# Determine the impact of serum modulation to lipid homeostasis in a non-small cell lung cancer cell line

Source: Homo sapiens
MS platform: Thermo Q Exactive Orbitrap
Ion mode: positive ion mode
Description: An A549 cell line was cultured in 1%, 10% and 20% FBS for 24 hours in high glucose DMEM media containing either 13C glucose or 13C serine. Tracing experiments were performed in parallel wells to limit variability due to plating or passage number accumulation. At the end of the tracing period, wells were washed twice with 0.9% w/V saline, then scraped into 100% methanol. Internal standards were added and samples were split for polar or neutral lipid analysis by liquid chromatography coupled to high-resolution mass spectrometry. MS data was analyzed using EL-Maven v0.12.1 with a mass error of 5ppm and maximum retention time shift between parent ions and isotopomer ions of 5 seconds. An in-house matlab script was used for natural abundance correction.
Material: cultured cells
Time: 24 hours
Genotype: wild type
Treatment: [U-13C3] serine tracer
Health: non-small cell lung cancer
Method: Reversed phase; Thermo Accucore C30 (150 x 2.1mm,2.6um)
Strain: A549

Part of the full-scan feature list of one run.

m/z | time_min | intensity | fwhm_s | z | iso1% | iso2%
1027.771 | 22.86 | 3.2e5 | 7 | 1 | 78 | 29
806.722 | 22.87 | 4.8e5 | 14 | - | - | -
959.788 | 22.87 | 2.4e5 | 17 | - | - | -
450.233 | 22.87 | 9.9e4 | 198 | - | - | -
303.195 | 22.87 | 9.2e4 | 20 | - | - | -
1001.755 | 22.88 | 5.8e5 | 6 | 1 | 73 | -
832.738 | 22.88 | 3.8e5 | 19 | 1 | 64 | -
1048.832 | 22.88 | 2.3e5 | 10 | 1 | 87 | -
550.592 | 22.88 | 1.5e5 | 6 | - | - | -
1043.747 | 22.88 | 1.1e5 | 7 | 1 | 78 | -
551.520 | 22.88 | 9.2e4 | 10 | - | - | -
951.740 | 22.89 | 6.9e5 | 13 | - | - | -
1017.730 | 22.89 | 1.8e5 | 7 | 1 | 87 | -
967.715 | 22.90 | 2.1e5 | 13 | 1 | 69 | -
823.758 | 22.90 | 1.1e5 | 7 | - | - | -
630.331 | 22.91 | 1.5e5 | 21 | - | - | -
952.743 | 22.92 | 4.8e5 | 13 | - | - | -
752.747 | 22.92 | 9.9e4 | 7 | - | - | -
738.696 | 22.95 | 9.6e4 | 5 | - | - | -
770.722 | 22.98 | 6.0e5 | 6 | 1 | 48 | 14
1010.815 | 22.98 | 1.4e5 | 21 | - | - | -
712.680 | 22.98 | 9.3e4 | 6 | - | - | -
882.754 | 22.99 | 5.7e5 | 10 | - | - | -
1011.818 | 23.02 | 1.1e5 | 20 | - | - | -
849.693 | 23.04 | 2.2e5 | 8 | 1 | 62 | -
1018.286 | 23.04 | 1.2e5 | 6 | 2 | 86 | -
959.787 | 23.06 | 9.6e4 | 5 | - | - | -
917.699 | 23.08 | 3.5e5 | 17 | 1 | 68 | -
891.683 | 23.08 | 2.7e5 | 8 | 1 | 60 | -
573.569 | 23.08 | 1.2e5 | 19 | - | - | -
762.603 | 23.10 | 4.3e5 | 14 | - | - | -
939.740 | 23.11 | 3.1e5 | 8 | 1 | 59 | 24
661.660 | 23.11 | 1.3e5 | 26 | - | - | -
557.408 | 23.12 | 1.0e5 | 54 | - | - | -
575.501 | 23.12 | 2.2e5 | 15 | 1 | 49 | -
913.724 | 23.13 | 4.3e5 | 7 | 1 | 63 | -
549.487 | 23.13 | 4.0e5 | 13 | 1 | 44 | -
521.455 | 23.13 | 2.1e5 | 8 | - | - | -
1003.771 | 23.14 | 7.8e5 | 6 | 1 | 73 | 25
1019.745 | 23.14 | 2.7e5 | 6 | 1 | 63 | 33
815.652 | 23.14 | 2.2e5 | 8 | 1 | 58 | -
541.290 | 23.14 | 1.3e5 | 37 | - | - | -
804.488 | 23.14 | 1.0e5 | 17 | - | - | -
527.504 | 23.14 | 9.5e4 | 6 | - | - | -
369.351 | 23.15 | 1.2e5 | 11 | - | - | -
271.114 | 23.15 | 1.0e5 | 35 | - | - | -
1164.286 | 23.15 | 1.0e5 | 133 | - | - | -
993.729 | 23.16 | 2.0e5 | 19 | - | - | -
842.670 | 23.16 | 1.6e5 | 14 | - | - | -
495.440 | 23.16 | 1.4e5 | 7 | - | - | -
524.475 | 23.16 | 9.3e4 | 8 | - | - | -
773.662 | 23.17 | 4.0e5 | 8 | 1 | 50 | -
929.747 | 23.17 | 2.6e5 | 18 | 1 | 33 | -
901.744 | 23.17 | 1.8e5 | 9 | - | - | -
826.727 | 23.17 | 1.6e5 | 6 | 1 | 75 | -
996.800 | 23.18 | 8.3e5 | 6 | 1 | 66 | -
977.755 | 23.18 | 6.7e5 | 7 | 1 | 63 | -
1057.294 | 23.18 | 2.1e5 | 9 | 1 | 52 | -
547.471 | 23.18 | 1.6e5 | 13 | - | - | -
858.753 | 23.19 | 4.2e5 | 19 | 1 | 68 | 23
943.714 | 23.19 | 3.4e5 | 10 | 1 | 66 | 26
523.471 | 23.19 | 2.4e5 | 11 | - | - | -
827.700 | 23.19 | 2.0e5 | 13 | - | - | -
610.595 | 23.19 | 2.0e5 | 157 | - | - | -
994.733 | 23.19 | 1.7e5 | 7 | - | - | -
1354.368 | 23.19 | 1.1e5 | 28 | - | - | -
998.287 | 23.19 | 1.1e5 | 12 | - | - | -
952.813 | 23.19 | 9.2e4 | 9 | - | - | -
1055.296 | 23.20 | 3.9e5 | 12 | - | - | -
763.605 | 23.20 | 2.4e5 | 13 | - | - | -
630.331 | 23.20 | 1.6e5 | 37 | - | - | -
900.780 | 23.20 | 1.2e5 | 17 | - | - | -
594.572 | 23.20 | 1.1e5 | 33 | - | - | -
967.715 | 23.20 | 9.2e4 | 4 | - | - | -
425.310 | 23.21 | 1.0e5 | 30 | - | - | -
851.709 | 23.22 | 8.6e5 | 18 | 1 | 54 | 21
925.794 | 23.22 | 5.9e5 | 17 | 1 | 23 | -
841.668 | 23.22 | 2.7e5 | 13 | - | - | -
1055.798 | 23.22 | 2.3e5 | 7 | 1 | 76 | 44
1054.796 | 23.22 | 1.3e5 | 7 | - | - | -
867.684 | 23.23 | 2.1e5 | 18 | 1 | 56 | -
925.270 | 23.24 | 1.0e5 | 74 | 1 | 58 | -
561.559 | 23.28 | 9.5e4 | 17 | - | - | -
1029.787 | 23.30 | 2.1e5 | 12 | 1 | 75 | 43
757.667 | 23.33 | 1.7e5 | 7 | 1 | 52 | -
752.712 | 23.34 | 6.3e5 | 7 | 1 | 52 | 12
986.816 | 23.35 | 6.6e5 | 8 | 1 | 70 | -
726.696 | 23.35 | 5.9e5 | 7 | 1 | 50 | 15
731.652 | 23.35 | 1.8e5 | 6 | 1 | 49 | -
1093.803 | 23.36 | 2.9e5 | 7 | 2 | 73 | -
1091.304 | 23.37 | 9.5e4 | 5 | 2 | 184 | -
915.740 | 23.38 | 2.5e5 | 7 | 1 | 79 | -
960.799 | 23.39 | 6.6e5 | 7 | 1 | 70 | -
977.755 | 23.39 | 2.4e5 | 6 | 1 | 88 | -
889.725 | 23.39 | 1.1e5 | 16 | - | - | -
556.297 | 23.39 | 9.8e4 | 10 | - | - | -
593.568 | 23.40 | 2.7e5 | 130 | - | - | -
901.745 | 23.40 | 1.3e5 | 10 | - | - | -
993.728 | 23.40 | 1.0e5 | 5 | - | - | -
942.760 | 23.41 | 1.2e5 | 9 | - | - | -
1021.759 | 23.41 | 9.9e4 | 4 | - | - | -
894.704 | 23.41 | 9.1e4 | 12 | - | - | -
980.774 | 23.42 | 3.3e5 | 23 | - | - | -
603.533 | 23.42 | 3.1e5 | 7 | 1 | 47 | -
848.629 | 23.42 | 1.7e5 | 69 | - | - | -
995.746 | 23.42 | 1.5e5 | 24 | 1 | 72 | -
928.772 | 23.42 | 1.4e5 | 6 | - | - | -
978.836 | 23.42 | 1.4e5 | 5 | - | - | -
828.742 | 23.42 | 1.1e5 | 5 | - | - | -
1007.792 | 23.42 | 9.8e4 | 5 | - | - | -
571.303 | 23.43 | 6.3e5 | 983 | 1 | 15 | -
905.760 | 23.43 | 2.1e5 | 6 | 1 | 57 | -
338.217 | 23.43 | 2.0e5 | 914 | - | - | -
929.777 | 23.43 | 1.4e5 | 4 | - | - | -
892.540 | 23.43 | 1.1e5 | 27 | - | - | -
313.179 | 23.43 | 9.6e4 | 168 | - | - | -
1012.717 | 23.43 | 9.6e4 | 6 | - | - | -
464.129 | 23.43 | 9.4e4 | 6 | - | - | -
587.587 | 23.43 | 9.4e4 | 20 | - | - | -
268.263 | 23.43 | 9.2e4 | 4 | - | - | -
577.517 | 23.44 | 6.1e5 | 7 | - | - | -
862.775 | 23.44 | 4.0e5 | 17 | 1 | 25 | -
972.247 | 23.44 | 1.9e5 | 11 | - | - | -
924.268 | 23.44 | 1.2e5 | 36 | - | - | -
357.066 | 23.44 | 1.1e5 | 207 | - | - | -
226.042 | 23.44 | 9.3e4 | 3 | - | - | -
629.194 | 23.45 | 3.3e5 | 869 | - | - | -
649.517 | 23.45 | 2.7e5 | 7 | 1 | 57 | -
596.221 | 23.45 | 1.2e5 | 60 | - | - | -
694.327 | 23.45 | 1.1e5 | 52 | - | - | -
497.258 | 23.45 | 1.0e5 | 6 | - | - | -
979.770 | 23.46 | 4.8e5 | 31 | - | - | -
683.599 | 23.46 | 2.1e5 | 7 | - | - | -
985.697 | 23.46 | 1.7e5 | 7 | 1 | 69 | -
705.581 | 23.46 | 1.4e5 | 8 | - | - | -
837.763 | 23.46 | 1.3e5 | 9 | - | - | -
1058.293 | 23.46 | 9.9e4 | 12 | - | - | -
253.194 | 23.46 | 9.5e4 | 42 | - | - | -
578.521 | 23.47 | 3.2e5 | 7 | - | - | -
1012.830 | 23.47 | 1.7e5 | 10 | 1 | 76 | -
358.367 | 23.47 | 1.2e5 | 77 | - | - | -
311.164 | 23.47 | 1.1e5 | 94 | - | - | -
482.153 | 23.47 | 1.1e5 | 59 | - | - | -
998.287 | 23.47 | 1.1e5 | 77 | 1 | 97 | -
623.502 | 23.48 | 2.7e5 | 7 | 1 | 51 | -
815.700 | 23.48 | 1.3e5 | 15 | - | - | -
1378.325 | 23.48 | 1.1e5 | 18 | - | - | -
1006.878 | 23.48 | 1.0e5 | 6 | - | - | -
954.788 | 23.49 | 5.0e5 | 6 | 1 | 85 | 28
839.708 | 23.49 | 3.7e5 | 13 | 1 | 54 | -
556.534 | 23.49 | 3.5e5 | 6 | 1 | 43 | -
909.259 | 23.49 | 2.0e5 | 16 | - | - | -
850.249 | 23.49 | 1.9e5 | 41 | - | - | -
611.598 | 23.49 | 1.1e5 | 5 | - | - | -
250.037 | 23.49 | 9.6e4 | 15 | - | - | -
852.248 | 23.49 | 9.5e4 | 20 | - | - | -
313.273 | 23.49 | 9.2e4 | 13 | - | - | -
369.427 | 23.49 | 9.1e4 | 25 | - | - | -
917.699 | 23.50 | 7.9e5 | 7 | 1 | 66 | -
841.800 | 23.50 | 4.9e5 | 5 | 1 | 55 | -
586.307 | 23.50 | 3.4e5 | 964 | - | - | -
551.502 | 23.50 | 3.3e5 | 8 | 1 | 43 | -
738.602 | 23.50 | 2.0e5 | 7 | 1 | 59 | -
617.633 | 23.50 | 1.6e5 | 27 | 1 | 45 | -
556.296 | 23.50 | 1.4e5 | 12 | - | - | -
778.229 | 23.50 | 1.3e5 | 74 | - | - | -
984.274 | 23.50 | 1.1e5 | 31 | - | - | -
817.719 | 23.50 | 1.1e5 | 5 | - | - | -
834.699 | 23.51 | 5.5e5 | 7 | 1 | 57 | 21
787.678 | 23.51 | 1.2e5 | 7 | - | - | -
369.351 | 23.51 | 1.1e5 | 13 | - | - | -
446.119 | 23.51 | 1.1e5 | 12 | - | - | -
1128.813 | 23.52 | 3.3e5 | 6 | - | - | -
839.786 | 23.52 | 1.5e5 | 7 | 1 | 68 | -
849.633 | 23.52 | 9.9e4 | 14 | - | - | -
894.704 | 23.53 | 1.1e5 | 6 | - | - | -
906.671 | 23.53 | 9.1e4 | 10 | - | - | -
867.683 | 23.54 | 9.7e4 | 5 | - | - | -
942.759 | 23.55 | 1.5e5 | 11 | - | - | -
1129.314 | 23.56 | 6.0e5 | 6 | 2 | 93 | -
865.724 | 23.56 | 2.0e5 | 20 | 1 | 73 | -
1031.802 | 23.57 | 2.1e5 | 16 | 1 | 61 | -
355.367 | 23.57 | 1.0e5 | 17 | - | - | -
764.617 | 23.58 | 1.5e5 | 20 | - | - | -
1021.760 | 23.58 | 1.3e5 | 12 | - | - | -
1005.787 | 23.59 | 3.6e5 | 11 | 1 | 66 | 31
483.459 | 23.59 | 9.6e4 | 21 | - | - | -
765.621 | 23.61 | 9.9e4 | 9 | - | - | -
916.743 | 23.63 | 9.6e4 | 11 | - | - | -
825.773 | 23.63 | 9.3e4 | 9 | - | - | -
1057.818 | 23.64 | 9.4e4 | 5 | - | - | -
481.156 | 23.65 | 1.5e5 | 146 | - | - | -
337.074 | 23.65 | 1.0e5 | 12 | - | - | -
397.236 | 23.65 | 9.3e4 | 12 | - | - | -
971.745 | 23.67 | 5.2e5 | 8 | 1 | 76 | 26
511.490 | 23.67 | 1.2e5 | 63 | - | - | -
1055.870 | 23.67 | 9.6e4 | 6 | - | - | -
896.297 | 23.68 | 9.3e4 | 2 | - | - | -
1378.324 | 23.69 | 1.0e5 | 4 | - | - | -
440.321 | 23.70 | 3.5e5 | 1018 | - | - | -
798.754 | 23.70 | 2.3e5 | 6 | 1 | 61 | -
958.780 | 23.70 | 1.2e5 | 7 | - | - | -
651.533 | 23.71 | 1.9e5 | 7 | - | - | -
907.772 | 23.71 | 1.4e5 | 6 | - | - | -
790.635 | 23.71 | 1.0e5 | 14 | - | - | -
877.724 | 23.72 | 6.7e5 | 7 | 1 | 59 | -
357.146 | 23.72 | 1.1e5 | 20 | - | - | -
892.744 | 23.72 | 9.9e4 | 16 | - | - | -
403.232 | 23.72 | 9.2e4 | 18 | - | - | -
554.176 | 23.73 | 8.3e5 | 932 | - | - | -
622.306 | 23.73 | 8.1e5 | 982 | - | - | -
790.588 | 23.73 | 3.0e5 | 203 | - | - | -
625.518 | 23.73 | 2.7e5 | 7 | 1 | 54 | -
893.698 | 23.73 | 1.9e5 | 6 | 1 | 55 | -
1165.321 | 23.73 | 1.9e5 | 4 | 2 | 213 | -
902.796 | 23.73 | 1.8e5 | 8 | - | - | -
588.353 | 23.73 | 1.5e5 | 254 | - | - | -
467.428 | 23.73 | 1.2e5 | 263 | - | - | -
360.362 | 23.73 | 1.1e5 | 114 | - | - | -
341.304 | 23.73 | 1.1e5 | 14 | - | - | -
313.179 | 23.73 | 1.1e5 | 60 | - | - | -
788.573 | 23.73 | 1.1e5 | 45 | - | - | -
365.105 | 23.73 | 1.0e5 | 16 | - | - | -
304.247 | 23.73 | 9.6e4 | 16 | - | - | -
538.286 | 23.73 | 9.6e4 | 19 | - | - | -
930.788 | 23.73 | 9.5e4 | 5 | - | - | -
956.804 | 23.74 | 5.7e5 | 6 | 1 | 72 | 22
919.714 | 23.74 | 5.6e5 | 10 | 1 | 68 | 21
967.770 | 23.74 | 1.3e5 | 17 | 1 | 84 | -
760.462 | 23.74 | 9.8e4 | 6 | - | - | -
892.541 | 23.74 | 9.2e4 | 12 | - | - | -
1014.845 | 23.75 | 2.8e5 | 7 | 1 | 69 | 41
630.621 | 23.75 | 1.0e5 | 21 | - | - | -
425.310 | 23.75 | 9.7e4 | 3 | - | - | -
848.514 | 23.76 | 9.8e4 | 5 | - | - | -
615.450 | 23.76 | 9.3e4 | 14 | - | - | -
999.286 | 23.76 | 9.1e4 | 5 | - | - | -
878.796 | 23.77 | 1.8e5 | 14 | - | - | -
1078.877 | 23.78 | 4.2e5 | 7 | 1 | 74 | 34
852.780 | 23.78 | 3.0e5 | 11 | - | - | -
928.772 | 23.78 | 1.9e5 | 23 | - | - | -
497.258 | 23.78 | 1.1e5 | 15 | - | - | -
910.254 | 23.78 | 1.1e5 | 18 | - | - | -
575.502 | 23.79 | 8.6e5 | 14 | 1 | 41 | -
603.534 | 23.79 | 5.1e5 | 12 | 1 | 43 | -
906.789 | 23.79 | 1.6e5 | 14 | - | - | -
1354.368 | 23.79 | 1.0e5 | 22 | - | - | -
499.366 | 23.79 | 9.7e4 | 10 | - | - | -
988.830 | 23.80 | 5.7e5 | 9 | 1 | 66 | -
941.754 | 23.80 | 2.4e5 | 10 | - | - | -
675.507 | 23.80 | 2.1e5 | 128 | - | - | -
530.311 | 23.80 | 1.1e5 | 21 | - | - | -
932.863 | 23.80 | 1.0e5 | 9 | - | - | -
933.865 | 23.80 | 1.0e5 | 4 | - | - | -
981.786 | 23.81 | 7.2e5 | 11 | - | - | -
436.217 | 23.81 | 3.6e5 | 980 | - | - | -
826.764 | 23.81 | 2.2e5 | 9 | - | - | -
911.683 | 23.81 | 1.2e5 | 10 | - | - | -
762.410 | 23.82 | 2.9e5 | 103 | 1 | 39 | -
889.794 | 23.82 | 1.7e5 | 15 | - | - | -
344.225 | 23.82 | 1.5e5 | 184 | - | - | -
1164.285 | 23.82 | 9.8e4 | 36 | - | - | -
942.758 | 23.83 | 1.8e5 | 9 | - | - | -
912.687 | 23.83 | 1.6e5 | 10 | - | - | -
902.758 | 23.83 | 1.5e5 | 26 | - | - | -
304.247 | 23.83 | 9.9e4 | 20 | - | - | -
665.460 | 23.83 | 9.6e4 | 10 | - | - | -
843.683 | 23.84 | 7.9e5 | 10 | 1 | 57 | -
982.789 | 23.84 | 5.3e5 | 10 | - | - | -
997.761 | 23.84 | 2.1e5 | 10 | 1 | 83 | -
512.378 | 23.84 | 1.2e5 | 29 | - | - | -
906.670 | 23.84 | 1.1e5 | 21 | - | - | -
523.471 | 23.85 | 8.3e5 | 9 | 1 | 30 | -
880.774 | 23.85 | 3.6e5 | 11 | - | - | -
980.843 | 23.85 | 1.7e5 | 9 | - | - | -
538.145 | 23.85 | 1.3e5 | 790 | - | - | -
496.275 | 23.85 | 1.2e5 | 264 | - | - | -
484.347 | 23.85 | 1.1e5 | 111 | - | - | -
586.335 | 23.85 | 1.1e5 | 24 | - | - | -
557.408 | 23.85 | 1.1e5 | 41 | - | - | -
1058.294 | 23.85 | 1.0e5 | 18 | - | - | -
961.801 | 23.85 | 1.0e5 | 5 | - | - | -
542.390 | 23.85 | 9.1e4 | 6 | - | - | -
1202.332 | 23.86 | 4.2e5 | 6 | 2 | 96 | -
917.756 | 23.86 | 2.0e5 | 32 | - | - | -
367.268 | 23.86 | 1.5e5 | 193 | - | - | -
298.081 | 23.86 | 1.4e5 | 248 | - | - | -
915.740 | 23.86 | 1.4e5 | 5 | 1 | 52 | -
849.634 | 23.86 | 1.0e5 | 9 | - | - | -
482.153 | 23.86 | 9.9e4 | 39 | - | - | -
907.793 | 23.86 | 9.7e4 | 5 | - | - | -
999.287 | 23.86 | 9.1e4 | 4 | - | - | -
746.520 | 23.86 | 9.1e4 | 14 | - | - | -
551.503 | 23.87 | 6.5e5 | 9 | - | - | -
578.521 | 23.87 | 4.5e5 | 11 | - | - | -
817.667 | 23.87 | 2.5e5 | 7 | - | - | -
915.809 | 23.87 | 1.4e5 | 12 | - | - | -
938.701 | 23.87 | 9.4e4 | 11 | - | - | -
971.745 | 23.88 | 6.8e5 | 7 | 1 | 60 | 24
854.758 | 23.88 | 3.0e5 | 7 | 1 | 58 | -
1314.313 | 23.88 | 1.4e5 | 71 | - | - | -
768.706 | 23.88 | 1.1e5 | 5 | - | - | -
516.291 | 23.88 | 1.0e5 | 43 | - | - | -
766.727 | 23.88 | 9.3e4 | 5 | - | - | -
1207.330 | 23.89 | 1.6e5 | 6 | - | - | -
470.259 | 23.89 | 1.3e5 | 666 | - | - | -
651.533 | 23.89 | 1.2e5 | 9 | - | - | -
594.572 | 23.89 | 1.1e5 | 17 | - | - | -
1250.300 | 23.89 | 9.9e4 | 17 | - | - | -
1132.312 | 23.89 | 9.8e4 | 18 | - | - | -
852.248 | 23.89 | 9.4e4 | 16 | - | - | -
552.506 | 23.90 | 2.7e5 | 10 | - | - | -
881.776 | 23.90 | 2.6e5 | 11 | - | - | -
891.740 | 23.90 | 1.7e5 | 28 | 1 | 67 | -
818.672 | 23.90 | 1.3e5 | 6 | - | - | -
666.657 | 23.90 | 1.1e5 | 20 | - | - | -
311.164 | 23.90 | 9.5e4 | 37 | - | - | -
303.143 | 23.91 | 3.4e5 | 958 | - | - | -
601.518 | 23.91 | 2.6e5 | 9 | 1 | 42 | -
982.821 | 23.91 | 1.7e5 | 4 | - | - | -
964.715 | 23.91 | 9.7e4 | 11 | - | - | -
895.714 | 23.92 | 5.4e5 | 17 | 1 | 60 | 19
1007.802 | 23.92 | 1.8e5 | 22 | 1 | 81 | -
1378.323 | 23.92 | 9.9e4 | 17 | - | - | -
621.599 | 23.93 | 1.7e5 | 585 | - | - | -
918.760 | 23.93 | 1.4e5 | 22 | - | - | -
497.259 | 23.93 | 1.1e5 | 35 | - | - | -
689.691 | 23.93 | 9.8e4 | 11 | - | - | -
1051.911 | 23.93 | 9.3e4 | 5 | - | - | -
365.105 | 23.95 | 9.4e4 | 16 | - | - | -
542.390 | 23.96 | 1.0e5 | 8 | - | - | -
523.489 | 23.99 | 1.1e5 | 16 | - | - | -
841.726 | 24.02 | 2.3e5 | 8 | - | - | -
1228.298 | 24.02 | 9.2e4 | 3 | - | - | -
958.822 | 24.03 | 1.6e5 | 8 | 1 | 59 | -
1239.842 | 24.04 | 4.4e5 | 6 | 2 | 147 | -
1239.341 | 24.05 | 1.4e5 | 7 | - | - | -
904.815 | 24.05 | 9.7e4 | 8 | - | - | -
815.710 | 24.06 | 1.6e5 | 8 | - | - | -
944.774 | 24.06 | 1.5e5 | 13 | - | - | -
551.483 | 24.06 | 9.3e4 | 29 | - | - | -
914.761 | 24.07 | 3.5e5 | 6 | 1 | 59 | 25
969.786 | 24.07 | 1.6e5 | 20 | 1 | 57 | -
892.827 | 24.08 | 4.5e5 | 8 | - | - | -
594.550 | 24.08 | 2.6e5 | 6 | 1 | 37 | -
608.565 | 24.08 | 9.3e4 | 8 | - | - | -
943.771 | 24.08 | 2.7e5 | 11 | - | - | -
754.728 | 24.09 | 1.3e5 | 5 | - | - | -
556.296 | 24.09 | 9.6e4 | 20 | - | - | -
893.758 | 24.10 | 4.4e5 | 17 | 1 | 60 | -
1054.879 | 24.11 | 8.0e5 | 8 | 1 | 74 | 36
909.729 | 24.11 | 9.8e4 | 7 | - | - | -
910.732 | 24.11 | 9.5e4 | 4 | - | - | -
869.748 | 24.12 | 1.9e5 | 9 | - | - | -
884.717 | 24.12 | 1.5e5 | 11 | - | - | -
398.150 | 24.12 | 1.1e5 | 26 | - | - | -
391.284 | 24.12 | 9.1e4 | 23 | - | - | -
589.518 | 24.13 | 1.3e5 | 12 | - | - | -
1001.835 | 24.14 | 9.4e4 | 9 | - | - | -
849.634 | 24.14 | 9.4e4 | 15 | - | - | -
556.534 | 24.15 | 3.4e5 | 10 | 1 | 42 | -
882.790 | 24.15 | 2.9e5 | 15 | 1 | 55 | -
883.715 | 24.15 | 2.2e5 | 9 | - | - | -
1033.818 | 24.15 | 1.2e5 | 14 | - | - | -
947.878 | 24.15 | 1.2e5 | 6 | - | - | -
424.363 | 24.15 | 1.1e5 | 150 | - | - | -
568.533 | 24.16 | 8.5e5 | 6 | 1 | 38 | -
990.847 | 24.16 | 6.3e5 | 15 | 1 | 67 | 29
856.774 | 24.16 | 2.7e5 | 7 | 1 | 64 | -
984.834 | 24.16 | 1.2e5 | 6 | 1 | 82 | -
1292.310 | 24.16 | 1.1e5 | 10 | - | - | -
290.159 | 24.16 | 1.1e5 | 18 | - | - | -
587.310 | 24.16 | 9.6e4 | 25 | - | - | -
906.671 | 24.16 | 9.2e4 | 10 | - | - | -
842.728 | 24.17 | 3.9e5 | 8 | 1 | 32 | -
918.841 | 24.17 | 3.4e5 | 5 | - | - | -
940.776 | 24.17 | 2.2e5 | 7 | 1 | 52 | -
845.750 | 24.17 | 1.3e5 | 5 | - | - | -
971.745 | 24.18 | 7.0e5 | 7 | 1 | 74 | -
563.503 | 24.18 | 2.5e5 | 7 | 1 | 37 | -
556.173 | 24.18 | 2.2e5 | 877 | - | - | -
605.550 | 24.18 | 1.9e5 | 7 | - | - | -
620.564 | 24.18 | 1.6e5 | 5 | - | - | -
357.146 | 24.18 | 1.0e5 | 17 | - | - | -
788.616 | 24.18 | 9.9e4 | 11 | - | - | -
653.549 | 24.18 | 9.8e4 | 6 | - | - | -
253.194 | 24.18 | 9.4e4 | 40 | - | - | -
322.185 | 24.18 | 9.1e4 | 21 | - | - | -
947.746 | 24.19 | 5.3e5 | 8 | 1 | 62 | -
1276.351 | 24.19 | 3.4e5 | 9 | 2 | 125 | -
555.176 | 24.19 | 3.1e5 | 859 | - | - | -
841.726 | 24.20 | 6.6e5 | 8 | - | - | -
857.699 | 24.20 | 1.7e5 | 7 | 1 | 56 | -
984.275 | 24.20 | 1.1e5 | 25 | - | - | -
1000.286 | 24.20 | 9.3e4 | 3 | - | - | -
579.534 | 24.21 | 2.0e5 | 7 | - | - | -
806.759 | 24.21 | 1.6e5 | 18 | 1 | 49 | -
896.296 | 24.21 | 1.2e5 | 37 | - | - | -
538.286 | 24.21 | 1.0e5 | 8 | - | - | -
586.335 | 24.21 | 9.9e4 | 11 | - | - | -
